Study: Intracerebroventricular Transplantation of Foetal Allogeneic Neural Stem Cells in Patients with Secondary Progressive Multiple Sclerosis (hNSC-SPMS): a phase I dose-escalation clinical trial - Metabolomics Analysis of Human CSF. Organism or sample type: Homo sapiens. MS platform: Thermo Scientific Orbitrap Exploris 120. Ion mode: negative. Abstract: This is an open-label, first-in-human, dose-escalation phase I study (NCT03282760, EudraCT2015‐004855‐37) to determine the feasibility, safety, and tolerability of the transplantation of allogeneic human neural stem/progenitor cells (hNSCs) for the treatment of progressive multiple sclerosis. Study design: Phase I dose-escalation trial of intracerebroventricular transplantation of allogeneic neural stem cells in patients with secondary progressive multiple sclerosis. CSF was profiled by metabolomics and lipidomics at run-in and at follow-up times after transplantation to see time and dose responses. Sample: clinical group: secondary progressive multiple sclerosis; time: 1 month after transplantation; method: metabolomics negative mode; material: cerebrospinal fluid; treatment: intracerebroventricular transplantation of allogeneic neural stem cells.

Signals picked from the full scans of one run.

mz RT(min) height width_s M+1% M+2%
296.919 0.83 3.9e5 3 - -
416.899 0.83 3.7e5 2 - -
188.939 0.83 3.5e5 4 - -
244.963 0.83 3.4e5 4 - -
258.942 0.83 3.1e5 3 - -
482.871 0.83 2.8e5 2 - -
268.924 0.83 2.8e5 3 - -
362.891 0.83 2.5e5 3 - -
288.932 0.83 2.0e5 3 - -
368.919 0.83 1.8e5 3 - -
446.910 0.83 1.5e5 2 - -
718.761 0.83 1.5e5 2 - -
354.904 0.83 1.5e5 3 - -
324.914 0.83 1.5e5 3 - -
432.873 0.83 1.4e5 2 - -
168.973 0.83 1.4e5 5 - -
272.901 0.83 1.4e5 3 - -
206.950 0.83 1.3e5 4 - -
498.845 0.83 1.0e5 2 - -
628.770 0.83 9.9e4 2 - -
248.914 0.83 9.8e4 4 - -
312.893 0.83 9.5e4 2 - -
434.865 0.83 9.2e4 2 - -
350.870 0.83 8.2e4 3 - -
416.842 0.83 8.0e4 2 - -
474.858 0.83 7.8e4 2 - -
758.753 0.83 7.3e4 2 - -
574.819 0.83 7.1e4 2 - -
220.945 0.83 2.8e5 5 - -
286.916 0.83 2.8e5 3 - -
230.947 0.83 1.9e5 3 - -
328.901 0.83 1.3e5 3 - -
290.924 0.83 1.2e5 4 - -
330.917 0.83 8.5e4 4 - -
410.904 0.83 8.1e4 2 - -
314.886 0.83 6.9e4 2 - -
228.932 0.83 8.4e5 3 - -
222.937 0.83 3.0e5 5 - -
326.909 0.83 1.9e5 3 - -
122.968 0.83 1.7e5 5 - -
150.962 0.83 1.1e5 4 - -
368.894 0.83 1.0e5 3 - -
312.914 0.83 1.0e5 2 - -
182.923 0.83 7.5e4 4 - -
450.897 0.83 7.2e4 3 - -
180.926 0.84 2.4e5 4 - -
262.929 0.84 2.1e5 4 - -
244.906 0.84 1.7e5 4 - -
392.881 0.84 1.5e5 3 - -
304.940 0.84 1.4e5 4 - -
206.929 0.84 1.4e5 5 - -
344.932 0.84 1.2e5 4 - -
178.934 0.84 1.1e5 4 - -
246.898 0.84 7.9e4 4 - -
538.837 0.84 7.2e4 2 - -
184.968 0.84 7.2e4 4 - -
220.919 0.84 6.9e4 4 - -
74.962 0.84 1.6e5 10 - -
208.921 0.84 1.2e5 5 - -
140.978 0.84 1.1e5 4 - -
224.934 0.84 1.1e5 4 - -
156.965 0.84 7.1e4 4 - -
76.959 0.85 8.0e4 7 - -
202.049 0.88 7.3e4 1 - -
180.067 0.89 1.2e6 1 11 -
151.026 0.89 3.7e5 1 - -
248.054 0.89 1.2e5 1 - -
262.070 0.89 1.1e5 1 - -
135.031 0.89 1.1e5 1 - -
243.062 0.89 6.0e5 1 10 -
279.039 0.89 2.0e5 1 - -
131.071 0.89 9.0e4 2 - -
173.987 0.89 8.1e4 1 - -
212.090 0.90 2.5e5 2 - -
198.075 0.90 1.9e5 2 - -
170.080 0.90 1.4e5 2 - -
134.895 0.90 5.0e5 21 - -
188.046 0.90 7.6e4 2 - -
96.970 0.91 1.5e5 47 - -
135.895 0.93 6.4e4 21 - -
136.892 0.95 1.7e5 21 - -
195.906 0.95 7.7e4 16 - -
194.906 0.96 4.5e5 19 - -
162.893 0.97 7.6e4 52 - -
172.994 1.02 1.2e5 5 - -
98.025 1.03 1.4e5 16 - -
68.014 1.03 1.3e5 54 - -
172.994 1.05 1.3e5 1 - -
92.928 1.08 1.2e5 55 - -
129.056 1.08 3.3e5 10 7 -
96.960 1.08 2.0e5 36 - -
87.009 1.08 1.2e5 31 - -
83.025 1.09 3.6e5 54 - -
98.025 1.19 1.4e5 3 - -
144.999 1.20 1.1e5 2 - -
164.072 1.21 6.9e5 14 - -
98.025 1.22 1.5e5 1 - -
144.999 1.27 1.8e5 6 - -
126.965 1.28 4.4e5 6 - -
189.007 1.28 4.1e5 37 - -
